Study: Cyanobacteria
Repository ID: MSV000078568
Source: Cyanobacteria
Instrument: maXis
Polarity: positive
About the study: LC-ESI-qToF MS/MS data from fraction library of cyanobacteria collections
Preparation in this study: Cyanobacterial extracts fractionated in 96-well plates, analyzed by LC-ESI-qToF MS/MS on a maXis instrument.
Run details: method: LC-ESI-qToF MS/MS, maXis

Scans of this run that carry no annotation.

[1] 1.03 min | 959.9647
strong (>30%): 959.968
medium (5-30%): 175.099 198.939 502.187 553.173 639.757 682.494 728.604 749.554 958.001
weak (<5%): 275.942 295.690 608.238 818.846

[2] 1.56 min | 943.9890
strong (>30%): 943.994
medium (5-30%): 122.054 872.050
weak (<5%): 126.024 338.176 398.892 625.844 678.890 764.978 776.654 890.405 917.976 923.696 942.073

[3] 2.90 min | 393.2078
strong (>30%): 393.210
medium (5-30%): 149.023 237.023
weak (<5%): 132.056 167.032 197.084 223.097 242.157 267.168 314.158 317.188 330.085 359.168 391.197

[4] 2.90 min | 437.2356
strong (>30%): 437.233
medium (5-30%): 123.085 159.960 165.974 216.936 225.162 238.043 239.088 262.111 304.267 357.157 375.787 384.311 385.827

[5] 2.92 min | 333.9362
strong (>30%): 331.938 333.936
medium (5-30%): 107.093 239.995 240.991 253.017 253.111 254.011 257.976 315.911 318.914 320.911 332.149 332.351

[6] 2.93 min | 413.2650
strong (>30%): 413.265
medium (5-30%): 112.035 139.077 180.115 183.065 189.027 202.070 240.083 271.096 359.251 371.159 379.225 393.193 395.191

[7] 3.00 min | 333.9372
strong (>30%): 331.940 333.939
medium (5-30%): 237.995
weak (<5%): 174.101 227.001 239.994 253.021 253.107 254.107 290.894 316.916 317.904 318.915 320.911

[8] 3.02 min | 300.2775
strong (>30%): 300.277
medium (5-30%): 140.142 257.245 263.732
weak (<5%): 141.143 153.991 181.083 220.100 223.092 235.170 258.185 279.121 292.291 298.344

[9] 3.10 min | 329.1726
strong (>30%): 237.998 252.015 253.021 288.895 315.908 316.915
medium (5-30%): 174.103 210.987 225.000 235.994 254.027 287.887 300.898 329.174

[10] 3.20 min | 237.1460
strong (>30%): 237.146
medium (5-30%): 135.080 143.017 153.058 163.117 165.080 175.081 184.106 204.186 213.159 218.130 219.134 221.148 235.135

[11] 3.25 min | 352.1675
strong (>30%): 154.088 182.081
medium (5-30%): 97.027 134.939 183.084 221.122 247.094 272.129 285.121 303.205 316.168 335.691 350.196 352.168

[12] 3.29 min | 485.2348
strong (>30%): 169.109 337.255 412.288 413.268 430.297 466.314 470.286 485.239
medium (5-30%): 147.080 227.176 379.728 433.135 448.312 449.204

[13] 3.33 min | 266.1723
strong (>30%): 187.042 266.172
medium (5-30%): 109.101 113.057 127.110 140.992 154.988 163.061 191.072 223.088 242.115 247.136 249.154 256.152

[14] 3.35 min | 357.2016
strong (>30%): 357.203
medium (5-30%): 157.048 169.055 176.059 194.059 220.935 235.110 239.123 280.176 284.141 301.292 335.210 355.137 355.188

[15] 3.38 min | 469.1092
strong (>30%): 469.111
medium (5-30%): 183.112 209.133 337.250 338.258 409.254 412.286 413.286 429.926 430.295 431.302 432.293 448.314 466.322

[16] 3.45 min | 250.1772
strong (>30%): 250.177
medium (5-30%): 154.139 159.126 173.057 174.026 196.173 197.152 201.866 206.994 209.191 211.210 217.126 241.003 248.209

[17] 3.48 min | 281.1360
strong (>30%): 281.135
medium (5-30%): 119.086 151.114 152.065 175.078 188.045 194.106 203.102 205.123 210.087 224.004 230.041 279.157 279.193

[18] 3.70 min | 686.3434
strong (>30%): 413.212 686.343
medium (5-30%): 192.036 205.037 216.137 248.095 276.112 280.143 331.140 344.141 398.192 412.206 414.212 415.213

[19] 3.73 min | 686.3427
strong (>30%): 398.188 413.208 686.342
medium (5-30%): 192.034 205.042 216.133 217.138 248.094 276.117 288.076 344.141 370.158 399.185 414.215

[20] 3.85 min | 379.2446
strong (>30%): 379.246
medium (5-30%): 377.230
weak (<5%): 147.121 221.148 237.083 259.187 273.083 287.122 300.129 301.202 302.094 341.750 376.779 377.183

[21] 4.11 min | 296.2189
strong (>30%): 296.218
medium (5-30%): 99.998 158.058 181.158 192.109 199.169 216.994 237.883 243.957 249.185 250.859 258.252 284.776 294.092

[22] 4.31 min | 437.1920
strong (>30%): 437.194
medium (5-30%): 435.175
weak (<5%): 135.000 157.108 175.110 248.877 262.069 292.081 324.138 326.899 329.242 379.694 380.171 386.214

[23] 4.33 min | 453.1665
strong (>30%): 453.169
weak (<5%): 152.107 197.045 247.141 251.109 285.943 291.163 294.128 325.122 371.908 373.083 377.266 378.686 437.158

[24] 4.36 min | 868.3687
strong (>30%): 453.168
medium (5-30%): 437.189 438.197 454.171 455.167 456.159 552.270 696.395 730.803
weak (<5%): 371.171 432.236 439.662 530.744 740.878

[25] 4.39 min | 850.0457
strong (>30%): 437.194 438.197
medium (5-30%): 439.192 808.001 808.999 846.466 847.464 850.045
weak (<5%): 517.312 563.274 583.976 630.378

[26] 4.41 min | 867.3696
strong (>30%): 453.170 454.171
medium (5-30%): 123.045 133.991 180.099 235.034 253.252 455.161 552.808 556.295 672.088 743.013 749.914 773.606

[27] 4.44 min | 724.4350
strong (>30%): 437.193 438.195 439.199
medium (5-30%): 237.159 259.184 265.865 266.086 273.184 306.169 377.215 552.310 689.397 720.461 720.653

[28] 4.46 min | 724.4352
strong (>30%): 437.192 438.196
medium (5-30%): 135.076 165.116 257.159 266.096 360.225 368.174 396.233 437.765 440.201 515.277 593.766 615.258

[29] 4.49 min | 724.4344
strong (>30%): 437.193
medium (5-30%): 120.880 161.138 253.090 295.184 359.677 438.195 438.270 439.195 440.234 461.208 530.932 548.320 569.019

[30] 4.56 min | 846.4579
strong (>30%): 437.192 808.004 846.459
medium (5-30%): 238.089 288.929 306.163 337.225 386.264 416.281 437.099 438.196 449.942 599.308 675.985

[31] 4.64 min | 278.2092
strong (>30%): 278.210
medium (5-30%): 152.953 161.996 189.098 195.059 201.101 202.999 205.114 210.898 216.883 235.171 237.978 258.148 276.193

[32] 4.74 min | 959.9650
strong (>30%): 959.967
medium (5-30%): 226.949 243.947 247.138 278.214 370.174 376.377 377.834 437.188 606.300 659.331 817.610 829.152 957.991

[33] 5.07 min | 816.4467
strong (>30%): 816.450
medium (5-30%): 139.042 211.888 226.957 346.135 370.228 433.085 632.331 708.411 725.711 746.424
weak (<5%): 125.091 135.050 187.105

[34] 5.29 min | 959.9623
strong (>30%): 959.969
medium (5-30%): 226.958 283.156 671.427 698.776 743.323 769.719 773.219 803.704 845.353 902.908 911.390 918.350 924.694

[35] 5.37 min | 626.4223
strong (>30%): 626.426
medium (5-30%): 226.952 331.775 424.886 468.844 526.139 570.572
weak (<5%): 165.098 249.169 250.154 410.160 527.836 556.276 570.643

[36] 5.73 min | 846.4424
strong (>30%): 807.997 846.440
medium (5-30%): 100.113 247.091 253.093 327.172 345.180 390.980 468.193 476.972 672.397 675.984 726.343 729.367

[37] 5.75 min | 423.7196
strong (>30%): 423.721
medium (5-30%): 121.104 137.040 258.117 366.724 415.733 416.238 417.205 417.329
weak (<5%): 175.073 175.141 192.071 311.183 320.161

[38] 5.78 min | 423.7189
strong (>30%): 423.720
weak (<5%): 113.966 220.171 251.156 308.185 338.135 373.215 374.181 411.148 415.732 416.231 416.728 417.206 418.211

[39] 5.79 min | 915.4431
strong (>30%): 135.006 172.036 236.274 288.915 355.165 424.209 425.727 580.849 700.692 747.381 789.997 830.465 831.475 849.657

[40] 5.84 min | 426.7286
strong (>30%): 423.721 424.221
medium (5-30%): 113.057 316.093 357.147 362.663 365.700 366.199 406.371 408.219 416.744 423.791 424.725 425.223

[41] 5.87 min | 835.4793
strong (>30%): 831.470 832.472
medium (5-30%): 833.475
weak (<5%): 830.472

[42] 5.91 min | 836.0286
strong (>30%): 831.472 832.473 833.475
medium (5-30%): 834.475
weak (<5%): 199.146 832.392

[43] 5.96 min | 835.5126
strong (>30%): 831.470 832.473
medium (5-30%): 833.477
weak (<5%): 831.595

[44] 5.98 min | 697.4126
strong (>30%): 697.413
medium (5-30%): 111.040 161.115 283.186 287.027 324.679 445.869 487.283 560.669 584.328 585.339 633.439 654.301 670.277

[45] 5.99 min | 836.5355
strong (>30%): 832.472 833.472
medium (5-30%): 187.069 201.134 324.184 357.141 436.192 472.229 572.399 649.347 715.397 733.410 831.473 834.487

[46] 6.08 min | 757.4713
strong (>30%): 757.471
medium (5-30%): 186.906 189.098 200.105 281.925 295.023 345.154 589.365 622.869 676.827 680.695 711.947 755.406 755.943

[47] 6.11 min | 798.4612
strong (>30%): 798.458
medium (5-30%): 107.970 153.095 242.138 288.969 323.142 331.173 397.243 581.390 676.339 693.418 718.468 785.257 796.485

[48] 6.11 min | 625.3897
strong (>30%): 625.391
medium (5-30%): 229.091 353.090 366.252 412.747 423.717 484.797
weak (<5%): 156.077 221.139 512.871 559.359

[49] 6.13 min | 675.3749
strong (>30%): 675.374
medium (5-30%): 150.096 169.039 391.183 477.237 479.227 480.259 507.222 560.325 605.326 606.326 671.424 671.581 673.426

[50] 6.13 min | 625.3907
strong (>30%): 625.391
weak (<5%): 155.067 226.951 228.098 240.919 423.753 441.805 457.969 507.508 516.845 536.536 550.928 622.441 623.172

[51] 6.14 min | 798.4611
strong (>30%): 798.463
medium (5-30%): 274.132 299.932 382.199 383.102 445.265 469.184 645.766 693.417 700.760 701.008 776.997 780.441 781.467

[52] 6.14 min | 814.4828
strong (>30%): 812.475
medium (5-30%): 288.156 288.912 444.244 674.366 675.371 690.358 699.377 712.432 750.475 795.447 811.521 812.308 814.490

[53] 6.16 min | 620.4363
strong (>30%): 121.069 132.090 183.043 189.125 336.925 408.086 410.869 573.140 585.313 603.408 620.431
medium (5-30%): 158.960 231.171 275.234

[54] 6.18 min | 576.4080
strong (>30%): 357.137 576.406
medium (5-30%): 170.086 171.064 200.102 233.187 264.863 279.151 279.221 411.240 418.847 519.478 559.167 559.396

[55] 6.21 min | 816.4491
strong (>30%): 812.481 816.451
medium (5-30%): 632.324 633.323 694.332 700.369 770.449 796.474 813.481 814.480
weak (<5%): 678.505 699.376 717.363 718.445

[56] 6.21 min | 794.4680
strong (>30%): 228.100 331.162 430.234 791.508 794.469
medium (5-30%): 229.104 317.185 503.467 529.301 568.384 695.398 696.408 790.492 792.508

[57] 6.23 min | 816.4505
strong (>30%): 812.472 816.448
medium (5-30%): 452.219 632.329 678.347 694.346 699.372 717.372 813.479 814.482
weak (<5%): 288.161 470.228 633.328 718.383

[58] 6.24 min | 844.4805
strong (>30%): 844.483
medium (5-30%): 247.125 342.895 353.148 427.844 470.230 678.153 706.378 722.380 727.389 731.408 745.406 807.990 841.794

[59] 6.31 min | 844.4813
strong (>30%): 844.481
weak (<5%): 223.105 300.101 303.184 310.155 323.242 466.233 597.343 646.341 660.359 713.378 722.376 727.410 747.438

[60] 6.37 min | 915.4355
strong (>30%): 135.115 213.167 226.960 335.097 356.178 377.884 646.322 773.489 825.779 829.255 829.816 830.463 856.965 911.653

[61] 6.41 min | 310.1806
strong (>30%): 310.181
medium (5-30%): 65.887 107.968 147.116 157.113 161.090 208.081 251.162 270.159 291.271
weak (<5%): 151.141 191.002 252.131 297.682

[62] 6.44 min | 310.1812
strong (>30%): 310.183
medium (5-30%): 141.846 197.026 209.115 213.865 231.096 240.972 265.151

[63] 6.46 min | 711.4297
strong (>30%): 711.431
medium (5-30%): 598.346 599.348
weak (<5%): 220.094 288.155 383.231 501.294 502.297 600.351

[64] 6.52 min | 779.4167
strong (>30%): 711.429
medium (5-30%): 158.965 331.162 373.667 444.250 479.191 598.344 671.868 711.252 712.427 713.434 735.976 776.015 776.930

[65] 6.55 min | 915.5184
strong (>30%): 789.996 915.521
medium (5-30%): 277.892 290.165 349.278 359.111 451.949 565.983 638.101 654.927 677.984 689.692 830.468 865.832

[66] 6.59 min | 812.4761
strong (>30%): 812.477
medium (5-30%): 331.201 444.250 808.485 809.486 810.496
weak (<5%): 228.103 262.146 331.165 332.202 445.252 543.320 707.430 794.463

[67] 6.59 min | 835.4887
strong (>30%): 832.479 833.483
medium (5-30%): 648.360 831.466
weak (<5%): 452.215 647.349 649.360 715.403 733.408 835.493

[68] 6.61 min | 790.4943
strong (>30%): 790.498
medium (5-30%): 212.127 228.161 297.217 298.222 325.213 438.295 439.304
weak (<5%): 229.162 283.206 311.225 424.280 619.664 788.518

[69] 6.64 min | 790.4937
strong (>30%): 790.496
medium (5-30%): 194.116 228.163 283.203 297.215 298.219 311.196 325.212 326.216 407.254 424.273 438.295 439.302
weak (<5%): 387.207

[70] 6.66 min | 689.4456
strong (>30%): 687.430 689.445
medium (5-30%): 175.094 198.113 214.145 220.169 311.199 328.229 396.236 442.290 516.316 574.343 575.354 576.354

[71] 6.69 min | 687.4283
strong (>30%): 687.431
medium (5-30%): 574.347 684.435
weak (<5%): 125.099 175.097 264.158 351.181 396.237 442.296 516.312 520.322 575.345 683.433 685.437

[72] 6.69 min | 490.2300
strong (>30%): 490.234
medium (5-30%): 135.078 140.980 218.925 226.085 226.948 273.171 288.929 317.897 323.965 374.703 403.164 443.183 452.699

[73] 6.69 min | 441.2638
strong (>30%): 441.261
medium (5-30%): 147.126 161.140 175.036 212.157 277.216 300.129 382.755 419.218 426.244 426.733 430.689 438.319 439.332

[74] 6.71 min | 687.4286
strong (>30%): 687.429
medium (5-30%): 574.347 575.347 683.437 684.432 685.441
weak (<5%): 107.091 214.147 311.200 328.227 396.245 477.291 534.836 576.361

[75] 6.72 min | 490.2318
strong (>30%): 490.233
weak (<5%): 95.082 288.917 305.900 314.227 356.656 383.152 384.174 386.217 406.279 424.184 465.711 487.330 488.332

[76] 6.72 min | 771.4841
strong (>30%): 771.482
medium (5-30%): 160.041 226.950 644.219
weak (<5%): 209.150 301.157 333.216 410.704 504.110 568.828 660.358 685.394 687.436 705.320

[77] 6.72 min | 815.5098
strong (>30%): 812.475 813.480 815.513
medium (5-30%): 262.152 360.192 445.255 534.279 544.330 632.326 699.358 699.404 707.430 717.389 811.503

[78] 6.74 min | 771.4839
strong (>30%): 771.482
medium (5-30%): 226.953
weak (<5%): 202.135 273.135 303.146 339.824 376.079 404.803 416.224 418.814 419.181 444.705 507.283 663.881

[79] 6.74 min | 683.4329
strong (>30%): 683.431
medium (5-30%): 574.343
weak (<5%): 174.078 193.050 206.104 226.956 257.159 287.061 331.162 377.242 544.086 611.348 640.380 680.092

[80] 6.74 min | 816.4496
strong (>30%): 816.451
medium (5-30%): 452.213 632.325 700.369 812.485 813.477 814.495
weak (<5%): 470.225 699.380 708.362 717.372 718.385 750.516 795.474

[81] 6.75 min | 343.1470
strong (>30%): 343.147
medium (5-30%): 108.045 135.011 225.123 240.226 244.077 280.113 295.190 301.138 302.151 326.337 327.197 341.265
weak (<5%): 341.157

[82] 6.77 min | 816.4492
strong (>30%): 813.473 816.452
medium (5-30%): 152.040 331.166 383.172 446.297 632.329 633.335 684.314 700.352 717.369 718.384 812.475 814.495

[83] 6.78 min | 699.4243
strong (>30%): 586.347 699.426
medium (5-30%): 277.090 371.172 371.220 393.227 420.209 454.148 489.291 586.007 587.358 600.339 633.960 697.471

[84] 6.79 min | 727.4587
strong (>30%): 727.459
weak (<5%): 301.240 308.171 364.810 392.229 479.261 522.353 613.385 621.305 641.056 642.357 642.841 725.174 725.443

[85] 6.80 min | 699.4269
strong (>30%): 586.342 699.427
medium (5-30%): 202.078 220.089 226.948 249.150 263.133 276.156 300.177 301.140 351.185 424.725 563.028 658.028

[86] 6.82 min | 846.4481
strong (>30%): 844.480 846.446
medium (5-30%): 225.099 304.173 454.237 468.188 646.337 662.306 731.399 732.406 781.770 807.997 842.534 843.530

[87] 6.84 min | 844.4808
strong (>30%): 844.482
medium (5-30%): 215.107 382.222 452.219 468.212 485.771 548.296 561.341 663.336 673.413 746.995 757.472 807.999 842.534

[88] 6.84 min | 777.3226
strong (>30%): 775.324 777.323
medium (5-30%): 246.106 355.045 376.157 447.118 460.251 568.197 662.243 663.242 664.238 665.238 677.329 774.486

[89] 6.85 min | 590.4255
strong (>30%): 247.210 573.406 590.422
medium (5-30%): 174.157 249.128 383.157 402.992 447.259 461.246 571.370 573.318 575.436 577.730 588.349

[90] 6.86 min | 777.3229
strong (>30%): 662.241 664.236 775.323 777.324
medium (5-30%): 221.109 311.201 337.214 352.045 354.090 663.243 665.239 694.001 774.488 775.475

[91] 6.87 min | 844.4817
strong (>30%): 842.528 844.481
medium (5-30%): 150.103 226.954 297.222 440.213 522.517 559.294 675.988 730.442 732.401 747.361 771.476 808.000
